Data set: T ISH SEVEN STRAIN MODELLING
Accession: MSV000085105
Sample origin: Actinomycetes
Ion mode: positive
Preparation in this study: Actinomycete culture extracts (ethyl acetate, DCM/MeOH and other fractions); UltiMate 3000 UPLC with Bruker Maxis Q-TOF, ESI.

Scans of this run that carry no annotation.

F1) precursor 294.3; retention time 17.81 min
83.0 5
87.5 6
196.8 11
196.8 6
196.8 35
196.9 4
196.9 6
196.9 8
202.2 16
202.2 4
202.2 58
202.3 16
221.6 100
294.3 46

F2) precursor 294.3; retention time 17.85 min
73.6 16
87.5 7
196.8 10
196.8 7
196.8 34
196.9 8
196.9 10
202.2 16
202.2 57
202.3 13
221.6 100
221.6 7
294.3 7
294.3 48

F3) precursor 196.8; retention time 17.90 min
55.4 51
73.6 44
73.6 17
83.0 19
87.5 18
87.5 9
184.0 10
184.1 11
196.7 15
196.8 30
196.8 23
196.8 100
196.9 18
196.9 34

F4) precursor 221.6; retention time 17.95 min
73.6 5
73.6 14
83.0 8
87.5 4
87.5 7
196.8 9
196.8 8
196.8 32
196.9 5
196.9 10
202.2 15
202.2 56
202.3 15
221.6 100

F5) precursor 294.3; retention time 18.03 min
73.6 15
74.5 3
83.0 6
87.5 7
91.4 3
114.6 3
184.1 3
196.7 9
196.8 33
196.9 10
202.2 56
202.3 15
221.6 100
294.3 46

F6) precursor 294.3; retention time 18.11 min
73.6 16
81.3 3
83.0 6
87.5 8
184.1 3
196.8 10
196.8 36
196.9 9
202.2 56
202.3 15
221.6 100
294.2 6
294.3 49
294.4 3

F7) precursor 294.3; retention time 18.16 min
73.6 14
83.0 5
87.5 9
196.7 10
196.8 7
196.8 34
196.9 6
196.9 11
202.1 16
202.2 57
202.3 15
221.6 100
294.3 4
294.3 48

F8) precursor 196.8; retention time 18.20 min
55.4 50
73.6 26
73.6 32
73.6 12
83.0 16
87.5 12
87.5 19
184.0 9
184.1 10
196.8 24
196.8 27
196.8 100
196.9 18
196.9 32

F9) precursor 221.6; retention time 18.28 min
73.6 15
83.0 5
87.5 7
87.5 4
196.7 4
196.7 10
196.8 9
196.8 34
196.9 7
196.9 10
202.1 15
202.2 57
202.3 14
221.6 100

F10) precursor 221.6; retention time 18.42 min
73.6 18
83.0 7
87.5 6
196.7 10
196.8 8
196.8 5
196.8 32
196.9 6
196.9 12
202.1 14
202.2 56
202.3 16
221.6 100
221.6 6

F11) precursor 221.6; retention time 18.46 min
73.6 17
83.0 6
87.5 6
196.7 5
196.7 11
196.8 8
196.8 32
196.9 6
196.9 9
202.1 13
202.2 58
202.3 15
221.6 4
221.6 100

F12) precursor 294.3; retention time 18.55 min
73.6 15
83.0 8
87.5 4
87.5 7
184.0 4
196.7 10
196.8 34
196.9 11
201.9 3
202.2 58
221.6 100
221.6 4
285.4 3
294.3 48

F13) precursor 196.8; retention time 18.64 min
55.4 50
65.8 9
73.6 17
73.6 48
83.0 22
87.5 9
87.5 22
183.9 11
196.7 9
196.7 30
196.8 27
196.8 100
196.9 16
196.9 30

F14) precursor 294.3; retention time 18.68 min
73.6 13
83.0 7
87.5 8
196.7 5
196.7 10
196.8 9
196.8 35
196.9 4
196.9 10
202.1 14
202.2 58
202.3 16
221.6 100
294.3 41

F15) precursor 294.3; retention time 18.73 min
73.6 7
73.6 13
87.5 7
196.7 10
196.8 9
196.8 32
196.9 6
196.9 10
202.1 16
202.2 58
202.3 15
221.6 100
294.3 9
294.3 45

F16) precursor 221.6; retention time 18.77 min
53.4 2
64.1 2
73.6 11
83.0 6
87.5 6
90.2 3
129.3 3
184.1 3
196.7 10
196.8 33
196.9 8
202.2 57
221.3 2
221.6 100

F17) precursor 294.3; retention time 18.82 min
73.6 15
83.0 6
87.5 8
196.7 9
196.8 9
196.8 34
196.9 5
196.9 11
202.1 15
202.2 57
202.3 15
221.6 100
294.3 46
294.4 4

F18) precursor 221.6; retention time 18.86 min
69.0 3
73.6 17
83.0 6
87.5 3
87.5 7
123.8 3
183.7 3
184.1 3
196.7 10
196.8 34
196.9 10
202.1 14
202.2 57
221.6 100

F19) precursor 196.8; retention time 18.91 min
55.4 45
73.6 11
73.6 43
73.6 11
83.0 11
87.5 22
87.5 11
184.1 9
196.7 8
196.7 28
196.8 22
196.8 100
196.9 17
196.9 29

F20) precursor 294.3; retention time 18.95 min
73.6 6
73.6 11
87.5 6
196.7 11
196.8 6
196.8 34
196.9 6
196.9 9
202.1 15
202.2 54
202.3 15
221.6 100
294.3 9
294.3 39

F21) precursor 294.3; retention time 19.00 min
73.6 13
83.0 6
87.5 8
90.2 3
114.4 2
150.2 3
184.1 3
196.7 10
196.8 32
196.9 9
202.2 57
202.3 16
221.6 100
294.3 43

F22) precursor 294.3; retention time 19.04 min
73.6 15
83.0 6
87.5 7
196.7 12
196.8 8
196.8 33
196.9 7
196.9 11
202.1 15
202.2 57
202.3 14
221.6 100
294.3 10
294.3 46

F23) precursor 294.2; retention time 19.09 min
73.6 13
83.0 6
87.5 7
183.3 3
196.7 4
196.7 11
196.8 33
196.9 10
197.9 3
202.2 58
202.3 15
202.6 3
221.6 100
294.3 43

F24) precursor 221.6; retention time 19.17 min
73.6 16
73.6 5
83.0 6
87.5 4
87.5 7
196.7 11
196.8 6
196.8 34
196.9 8
196.9 10
202.1 15
202.2 57
202.3 14
221.6 100

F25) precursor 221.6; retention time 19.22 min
68.2 3
73.6 13
83.0 6
87.5 6
183.1 3
196.7 10
196.8 8
196.8 32
196.9 8
196.9 10
202.1 16
202.2 57
202.3 15
221.6 100

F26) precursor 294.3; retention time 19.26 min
73.6 15
83.0 7
87.5 7
196.7 11
196.8 9
196.8 34
196.9 6
196.9 10
202.1 13
202.2 59
202.3 14
221.6 100
294.3 46
294.3 9

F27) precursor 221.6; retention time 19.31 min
53.3 3
73.6 16
73.6 3
83.0 6
87.5 7
117.9 3
183.7 3
184.0 4
196.7 10
196.8 34
196.9 10
202.2 58
218.9 3
221.5 100

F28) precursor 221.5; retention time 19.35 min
72.5 3
73.6 14
74.5 3
76.7 3
83.0 6
87.5 8
184.0 4
196.7 10
196.8 34
196.9 9
202.1 15
202.2 59
221.6 100
221.6 4

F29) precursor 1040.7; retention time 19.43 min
294.3 7
294.3 100
332.0 36
360.7 8
399.7 7
407.1 7
562.0 7
563.1 7
563.5 13
625.2 7
705.6 7
787.3 20
858.3 10
1001.3 11

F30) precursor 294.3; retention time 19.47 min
73.6 8
73.6 13
87.5 7
196.7 11
196.8 8
196.8 34
196.9 6
196.9 8
202.1 14
202.2 58
202.3 16
221.6 100
294.3 47
294.4 12

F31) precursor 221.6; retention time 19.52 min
73.6 14
83.0 5
85.8 3
86.7 3
87.5 7
90.2 3
97.9 3
184.0 3
196.7 10
196.8 35
196.9 10
201.9 3
202.2 57
221.6 100

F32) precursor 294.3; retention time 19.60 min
83.0 5
87.5 8
184.0 4
196.7 11
196.8 8
196.8 33
196.9 8
196.9 10
202.1 15
202.2 56
202.3 14
221.6 100
294.3 38
294.3 19

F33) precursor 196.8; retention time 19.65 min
55.4 48
73.6 37
73.6 24
83.0 16
87.5 9
87.5 18
87.5 11
184.0 11
196.7 9
196.7 30
196.8 23
196.8 100
196.9 16
196.9 25

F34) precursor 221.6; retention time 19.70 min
73.6 14
73.6 4
83.0 6
87.5 7
87.5 4
196.7 11
196.8 8
196.8 33
196.9 7
196.9 10
202.1 16
202.2 57
202.3 15
221.6 100

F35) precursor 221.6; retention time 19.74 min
73.6 10
75.8 3
83.0 6
87.5 8
87.5 4
196.7 10
196.8 7
196.8 33
196.9 6
196.9 9
202.1 16
202.2 58
202.3 18
221.6 100

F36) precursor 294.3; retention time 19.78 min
83.0 7
87.5 7
105.4 3
152.9 3
165.2 3
177.7 3
196.7 10
196.8 33
196.9 9
202.2 58
202.3 15
218.1 3
221.6 100
294.3 47

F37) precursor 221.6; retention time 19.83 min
73.6 12
73.6 6
83.0 5
87.5 7
196.7 4
196.7 10
196.8 8
196.8 34
196.9 8
196.9 10
202.1 16
202.2 58
202.3 14
221.6 100

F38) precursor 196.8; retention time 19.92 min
55.4 46
73.6 8
73.6 12
73.6 11
73.6 37
74.1 9
83.0 15
87.5 21
184.0 8
196.7 30
196.8 25
196.8 100
196.9 16
196.9 28

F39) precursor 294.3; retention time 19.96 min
73.6 16
83.0 6
87.5 7
184.1 5
196.7 11
196.8 8
196.8 33
196.9 5
196.9 10
202.1 14
202.2 55
202.3 14
221.6 100
294.3 48

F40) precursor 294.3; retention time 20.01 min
73.6 14
83.0 6
87.5 7
196.7 9
196.8 8
196.8 35
196.9 6
196.9 11
202.1 14
202.2 57
202.3 16
221.6 100
294.3 44
294.4 3

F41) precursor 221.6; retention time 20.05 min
73.6 10
73.6 8
83.0 6
87.5 8
87.5 4
196.7 9
196.8 8
196.8 34
196.9 6
196.9 11
202.1 16
202.2 56
202.3 15
221.6 100

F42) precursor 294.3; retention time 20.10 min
73.6 14
83.0 5
87.5 7
196.7 11
196.8 10
196.8 33
196.9 5
196.9 11
202.1 14
202.2 56
202.3 15
221.6 100
294.3 6
294.3 46

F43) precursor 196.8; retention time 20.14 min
55.4 44
73.6 38
83.0 16
87.5 11
87.5 17
87.5 8
138.0 8
183.9 8
184.0 8
196.7 28
196.8 23
196.8 100
196.9 23
196.9 32

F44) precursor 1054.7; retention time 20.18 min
294.3 100
296.1 8
312.1 7
332.1 43
360.6 8
363.7 6
378.0 7
561.3 7
561.7 10
563.6 15
787.3 17
809.0 12
858.6 18
882.4 7

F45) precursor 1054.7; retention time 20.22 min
294.2 12
294.3 100
294.4 16
332.0 41
360.6 8
363.9 9
562.1 8
562.8 8
563.6 13
685.4 11
787.3 15
809.0 10
858.6 14
1001.6 8

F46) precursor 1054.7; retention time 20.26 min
294.3 43
294.3 100
332.0 42
363.9 10
561.7 8
562.9 8
563.2 12
563.6 15
787.2 19
809.0 11
858.5 20
881.6 10
999.7 8
1001.6 11

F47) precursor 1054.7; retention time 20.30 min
294.3 8
294.3 100
294.3 18
312.1 9
332.1 41
360.6 7
363.9 7
561.7 9
563.7 12
564.0 9
787.2 17
809.0 11
858.6 16
1001.6 9

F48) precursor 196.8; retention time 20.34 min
55.4 52
73.6 13
73.6 16
73.6 40
74.5 8
83.0 17
85.8 8
87.5 19
87.5 14
196.7 28
196.8 26
196.8 100
196.9 20
196.9 31

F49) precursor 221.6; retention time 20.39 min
73.6 5
73.6 13
83.0 5
87.5 8
196.7 4
196.7 11
196.8 7
196.8 33
196.9 5
196.9 9
202.1 15
202.2 57
202.3 15
221.6 100

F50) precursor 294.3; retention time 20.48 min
73.6 16
87.5 6
196.7 11
196.8 8
196.8 32
196.9 6
196.9 10
202.1 15
202.2 57
202.3 15
221.6 100
294.2 6
294.3 48
294.3 6

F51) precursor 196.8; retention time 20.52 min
55.4 47
73.6 9
73.6 9
73.6 50
73.6 11
83.0 22
87.4 10
87.5 20
184.1 9
196.7 31
196.8 28
196.8 100
196.9 18
196.9 32

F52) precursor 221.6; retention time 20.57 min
73.6 16
83.0 6
87.5 7
87.5 4
184.1 4
196.7 11
196.8 8
196.8 35
196.9 6
196.9 10
202.1 15
202.2 58
202.3 16
221.6 100

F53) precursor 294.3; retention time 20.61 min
83.0 6
85.4 3
87.5 7
90.2 3
119.6 3
135.9 3
184.1 3
196.7 10
196.8 34
196.9 11
202.2 57
221.6 100
245.9 3
294.3 43

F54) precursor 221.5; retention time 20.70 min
73.6 5
73.6 16
83.0 6
87.4 5
87.5 7
196.7 11
196.8 10
196.8 35
196.9 7
196.9 9
202.1 15
202.2 59
202.3 15
221.5 100

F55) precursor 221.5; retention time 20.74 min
73.6 16
83.0 5
87.5 7
184.1 4
196.7 10
196.8 9
196.8 32
196.9 5
196.9 10
202.1 15
202.2 57
202.3 15
221.5 100
221.6 7

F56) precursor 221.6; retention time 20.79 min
73.6 17
83.0 5
87.5 6
87.5 4
97.5 2
134.8 3
184.1 3
196.7 11
196.8 34
196.9 9
202.2 59
202.3 13
206.4 2
221.5 100

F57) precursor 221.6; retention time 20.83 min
73.6 6
73.6 6
73.6 11
83.0 5
87.5 7
196.7 11
196.8 8
196.8 34
196.9 5
196.9 9
202.1 15
202.2 58
202.3 16
221.5 100

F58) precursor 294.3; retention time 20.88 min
73.6 12
83.0 6
87.5 6
97.0 3
140.9 3
179.0 3
184.0 3
196.7 10
196.8 34
196.9 10
202.1 17
202.2 56
221.6 100
294.3 45

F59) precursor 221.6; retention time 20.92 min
73.6 17
73.6 4
83.0 6
87.5 7
196.7 3
196.7 9
196.8 10
196.8 34
196.9 9
196.9 10
202.1 16
202.2 59
202.3 17
221.6 100

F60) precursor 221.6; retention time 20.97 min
73.6 4
73.6 15
73.6 4
83.0 7
87.5 7
196.7 9
196.8 9
196.8 34
196.9 7
196.9 10
202.1 16
202.2 58
202.3 16
221.6 100

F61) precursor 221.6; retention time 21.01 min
73.6 13
83.0 6
87.0 3
87.5 8
138.0 3
163.6 3
196.7 11
196.8 34
196.9 10
197.0 3
202.1 14
202.2 58
202.3 14
221.6 100

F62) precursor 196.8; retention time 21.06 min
55.4 52
73.6 13
73.6 35
73.6 27
83.0 19
87.4 9
87.5 19
178.2 9
196.7 31
196.8 18
196.8 100
196.8 10
196.9 17
196.9 32

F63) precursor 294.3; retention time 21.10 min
73.6 16
83.0 7
87.5 7
196.7 10
196.8 8
196.8 35
196.9 6
196.9 11
202.1 13
202.2 58
202.3 13
221.6 100
294.2 7
294.3 49

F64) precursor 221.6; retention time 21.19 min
73.6 15
83.0 6
87.5 6
196.7 3
196.7 10
196.8 8
196.8 33
196.9 5
196.9 9
202.1 17
202.2 59
202.3 14
221.6 100
221.6 4

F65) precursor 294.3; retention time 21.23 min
73.6 12
83.0 5
87.5 7
117.6 3
184.1 3
196.7 11
196.8 33
196.9 9
202.2 56
202.3 14
221.6 100
221.6 3
249.6 3
294.3 42

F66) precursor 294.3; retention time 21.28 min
73.6 13
87.5 7
196.7 9
196.8 8
196.8 34
196.9 7
196.9 9
202.1 15
202.2 57
202.3 15
221.6 100
294.3 11
294.3 46
294.3 12

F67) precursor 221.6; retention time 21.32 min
73.6 11
73.6 5
83.0 6
87.5 7
196.7 9
196.8 9
196.8 33
196.9 7
196.9 11
202.1 15
202.2 57
202.3 16
221.6 100
221.6 5

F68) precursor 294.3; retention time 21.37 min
73.6 7
73.6 13
87.5 7
196.7 11
196.8 8
196.8 32
196.9 9
196.9 9
202.1 16
202.2 57
202.3 14
221.6 100
294.3 12
294.3 46

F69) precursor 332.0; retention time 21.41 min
83.0 6
87.5 8
196.7 10
196.8 8
196.8 32
196.9 7
196.9 11
202.1 13
202.2 57
202.3 14
221.6 100
294.3 46
294.3 8
332.0 17

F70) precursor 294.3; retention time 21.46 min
73.6 16
77.2 3
83.0 7
87.5 7
90.2 3
181.7 3
182.1 3
196.7 9
196.8 33
202.2 58
202.3 15
221.6 100
294.3 50
294.4 3

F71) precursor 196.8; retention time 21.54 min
55.4 49
73.6 24
73.6 21
73.6 16
83.0 16
87.4 10
87.5 22
184.1 10
196.7 31
196.8 23
196.8 100
196.8 12
196.9 21
196.9 26

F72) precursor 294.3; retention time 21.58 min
73.6 13
83.0 5
87.5 8
196.7 11
196.8 9
196.8 32
196.9 7
196.9 9
202.1 13
202.2 60
202.3 13
221.6 100
294.3 44
294.4 5

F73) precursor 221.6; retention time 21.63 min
73.6 13
83.0 7
87.4 4
87.5 6
196.7 12
196.8 8
196.8 34
196.9 6
196.9 10
196.9 4
202.1 16
202.2 58
202.3 15
221.6 100

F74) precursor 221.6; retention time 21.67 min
73.6 6
73.6 15
73.6 5
83.0 6
87.5 8
196.7 10
196.8 7
196.8 33
196.9 6
196.9 10
202.1 14
202.2 55
202.3 16
221.6 100

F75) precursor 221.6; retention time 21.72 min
73.6 14
73.6 6
83.0 5
87.4 4
87.5 6
196.7 10
196.8 7
196.8 35
196.9 7
196.9 11
202.1 17
202.2 58
202.3 17
221.6 100

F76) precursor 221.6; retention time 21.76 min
73.6 14
83.0 7
87.5 7
113.3 3
184.1 3
196.7 11
196.8 33
196.9 12
201.9 3
202.1 16
202.2 57
202.3 15
215.1 3
221.6 100

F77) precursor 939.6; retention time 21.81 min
294.3 19
294.3 100
311.8 6
332.0 37
360.6 7
363.9 7
419.2 6
562.8 7
563.2 7
563.6 12
683.4 29
684.4 9
787.2 15
858.7 17

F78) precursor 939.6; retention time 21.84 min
294.3 100
312.1 9
332.0 42
360.8 7
561.2 9
562.0 7
562.8 11
563.5 12
592.7 7
683.4 35
684.4 10
787.2 18
858.6 10
882.3 8

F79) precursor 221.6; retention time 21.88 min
73.6 6
73.6 16
83.0 6
87.5 7
196.7 9
196.8 8
196.8 33
196.9 5
196.9 9
202.1 14
202.2 3
202.2 58
202.3 15
221.6 100

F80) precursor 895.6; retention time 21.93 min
294.3 7
294.3 13
294.3 100
312.1 7
332.0 39
360.5 8
360.7 10
562.0 8
563.5 12
595.3 12
639.4 67
640.4 12
787.2 13
858.6 12

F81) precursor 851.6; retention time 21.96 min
221.6 100
294.3 10
294.3 47
332.0 18
360.5 4
360.7 3
551.3 5
561.6 4
562.0 3
562.7 4
563.5 4
595.3 49
596.3 12
787.2 7

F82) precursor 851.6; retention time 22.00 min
221.6 100
294.3 4
294.3 50
294.4 4
294.4 4
312.1 4
332.0 19
360.5 4
551.3 6
563.5 6
595.3 48
596.3 11
787.2 8
809.1 6

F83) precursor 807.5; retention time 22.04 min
221.5 5
221.6 100
294.3 49
332.0 17
360.7 4
363.9 4
507.3 8
551.3 54
552.3 11
563.1 5
563.5 5
719.5 4
787.2 8
807.5 5

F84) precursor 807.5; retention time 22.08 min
221.6 100
294.3 47
294.3 7
332.0 19
360.5 4
363.9 3
507.3 6
551.3 56
552.3 13
561.5 3
563.5 7
563.9 4
590.9 3
787.2 7

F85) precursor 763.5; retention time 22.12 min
202.1 17
202.2 56
202.3 16
221.6 100
221.6 5
294.3 40
312.1 4
332.0 16
463.2 7
507.3 48
508.3 8
563.1 5
563.5 5
763.5 5

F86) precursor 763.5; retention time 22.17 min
202.1 16
202.2 56
202.3 15
221.6 100
221.6 4
294.3 5
294.3 47
332.0 18
463.3 6
507.3 58
508.3 11
561.9 4
563.5 6
763.5 4

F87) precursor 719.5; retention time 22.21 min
196.7 10
196.8 9
196.8 33
196.9 10
202.1 15
202.2 57
202.3 13
221.6 100
294.3 9
294.3 46
332.0 19
463.2 48
464.3 7
719.5 8

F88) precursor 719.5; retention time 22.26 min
196.7 9
196.8 33
196.9 9
202.1 14
202.2 57
202.3 14
221.6 100
294.2 17
294.3 40
294.3 8
332.0 17
463.2 47
464.3 10
719.5 10

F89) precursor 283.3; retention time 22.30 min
73.6 17
83.0 5
87.5 7
196.7 10
196.8 8
196.8 34
196.9 5
196.9 11
202.1 13
202.2 60
202.2 5
202.3 13
221.6 100
283.3 11

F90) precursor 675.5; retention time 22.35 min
196.7 11
196.8 7
196.8 34
196.9 6
196.9 8
202.1 14
202.2 57
202.3 15
221.6 100
294.3 43
294.3 10
332.0 18
419.2 33
563.5 8

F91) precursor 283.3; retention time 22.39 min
73.6 12
83.0 6
87.5 8
95.1 5
196.7 10
196.8 7
196.8 32
196.9 4
196.9 10
202.1 17
202.2 57
202.3 16
221.6 100
283.3 12
